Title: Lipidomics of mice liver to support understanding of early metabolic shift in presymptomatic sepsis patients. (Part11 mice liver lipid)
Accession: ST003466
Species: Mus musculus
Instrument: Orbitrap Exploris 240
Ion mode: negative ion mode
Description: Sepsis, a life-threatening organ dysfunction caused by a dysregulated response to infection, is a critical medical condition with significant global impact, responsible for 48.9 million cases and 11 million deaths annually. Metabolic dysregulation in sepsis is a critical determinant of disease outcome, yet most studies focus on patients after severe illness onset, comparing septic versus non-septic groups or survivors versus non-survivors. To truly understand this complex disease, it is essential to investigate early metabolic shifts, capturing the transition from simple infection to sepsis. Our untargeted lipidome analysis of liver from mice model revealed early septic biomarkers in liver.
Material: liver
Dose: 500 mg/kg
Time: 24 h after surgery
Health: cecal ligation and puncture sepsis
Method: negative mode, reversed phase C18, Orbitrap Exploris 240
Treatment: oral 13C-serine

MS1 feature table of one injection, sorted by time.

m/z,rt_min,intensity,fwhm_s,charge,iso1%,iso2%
291.200,6.64,7.6e4,11,-,-,-
531.238,6.64,7.5e4,7,1,35,49
579.224,6.64,7.3e4,5,-,-,-
514.833,6.64,7.1e4,6,-,-,-
833.590,6.64,6.8e4,6,1,56,-
272.959,6.64,6.6e4,7,-,-,-
312.172,6.64,6.3e4,12,-,-,-
252.927,6.64,5.9e4,7,-,-,-
248.960,6.65,2.8e5,7,-,-,-
486.280,6.65,2.6e5,5,1,32,-
530.270,6.65,2.4e5,5,1,35,-
570.846,6.65,2.3e5,9,-,-,-
508.876,6.65,2.2e5,11,-,-,-
531.350,6.65,2.1e5,5,1,34,-
514.275,6.65,2.0e5,6,1,40,-
485.272,6.65,2.0e5,5,-,-,-
638.833,6.65,1.3e5,11,-,-,-
544.350,6.65,1.2e5,7,-,-,-
446.905,6.65,9.6e4,7,-,-,-
265.148,6.65,9.1e4,9,-,-,-
930.682,6.65,8.1e4,6,-,-,-
514.892,6.65,6.8e4,11,-,-,-
545.233,6.65,6.4e4,5,-,-,-
384.875,6.65,6.0e4,8,-,-,-
779.519,6.65,5.8e4,7,-,-,-
226.966,6.66,1.7e5,8,-,-,-
605.381,6.66,1.1e5,7,1,40,-
529.279,6.66,1.0e5,6,-,-,-
561.374,6.66,1.0e5,7,-,-,-
446.845,6.66,9.7e4,8,-,-,-
222.028,6.66,9.5e4,31,-,-,-
277.184,6.66,9.2e4,18,-,-,-
486.881,6.66,8.0e4,15,-,-,-
975.686,6.66,6.4e4,5,1,52,-
599.308,6.66,6.4e4,6,-,-,-
576.802,6.66,5.7e4,8,-,-,-
320.886,6.66,5.7e4,18,-,-,-
229.874,6.67,1.3e5,16,-,-,-
274.960,6.67,1.3e5,11,-,-,-
456.862,6.67,8.5e4,8,-,-,-
739.541,6.67,7.5e4,5,-,-,-
563.334,6.68,2.9e5,8,1,43,-
598.307,6.70,2.1e5,7,-,-,-
737.536,6.70,1.8e5,7,-,-,-
883.538,6.70,1.0e5,5,-,-,-
799.527,6.70,9.5e4,3,-,-,-
543.225,6.70,8.1e4,9,-,-,-
366.910,6.70,6.5e4,11,-,-,-
885.549,6.70,6.1e4,4,-,-,-
1013.496,6.70,6.0e4,3,-,-,-
945.511,6.71,1.0e5,4,1,83,-
978.505,6.71,7.9e4,5,-,-,-
1132.470,6.71,6.6e4,3,-,-,-
1246.448,6.71,6.3e4,3,1,81,-
212.947,6.71,5.7e4,9,-,-,-
877.524,6.72,2.7e5,5,1,58,25
1038.482,6.72,1.6e5,3,-,-,-
939.161,6.72,1.4e5,8,1,87,-
1179.466,6.72,1.1e5,4,-,-,-
910.513,6.72,9.6e4,5,-,-,-
992.488,6.72,8.7e4,5,1,96,-
1070.494,6.72,7.4e4,4,-,-,-
995.492,6.72,6.8e4,4,-,-,-
1008.480,6.72,6.5e4,5,-,-,-
1185.487,6.72,6.3e4,4,-,-,-
1064.480,6.73,1.5e5,14,-,-,-
465.247,6.73,1.4e5,24,-,-,-
1032.527,6.74,1.4e5,13,-,-,-
863.537,6.74,1.1e5,12,-,-,-
1055.465,6.74,6.2e4,5,-,-,-
1041.486,6.75,2.3e5,10,1,79,-
522.195,6.75,2.3e5,3,-,-,-
1109.474,6.75,1.8e5,6,-,-,-
239.903,6.75,1.2e5,13,-,-,-
728.109,6.75,9.9e4,6,-,-,-
729.105,6.75,9.6e4,4,-,-,-
922.560,6.75,9.2e4,11,-,-,-
344.135,6.75,6.5e4,7,-,-,-
377.272,6.76,1.8e5,18,-,-,-
941.160,6.76,1.2e5,6,1,50,-
877.215,6.76,1.1e5,10,-,-,-
449.312,6.76,9.6e4,12,-,-,-
445.238,6.76,7.7e4,10,-,-,-
935.528,6.77,3.0e5,12,1,71,-
843.534,6.77,2.7e5,12,1,31,-
818.158,6.77,2.2e5,5,1,67,33
998.494,6.77,1.9e5,11,1,75,63
806.494,6.77,1.6e5,11,-,-,-
1112.482,6.77,1.0e5,12,-,-,-
227.494,6.77,9.7e4,8,-,-,-
1004.489,6.77,8.8e4,10,-,-,-
313.078,6.77,8.8e4,20,-,-,-
507.294,6.77,7.4e4,6,-,-,-
921.556,6.78,2.6e5,11,-,-,-
817.157,6.78,2.5e5,6,-,-,-
790.543,6.78,2.3e5,8,1,53,-
729.507,6.78,1.4e5,9,-,-,-
727.107,6.78,1.3e5,5,-,-,-
212.894,6.78,8.9e4,8,-,-,-
300.013,6.78,7.2e4,24,-,-,-
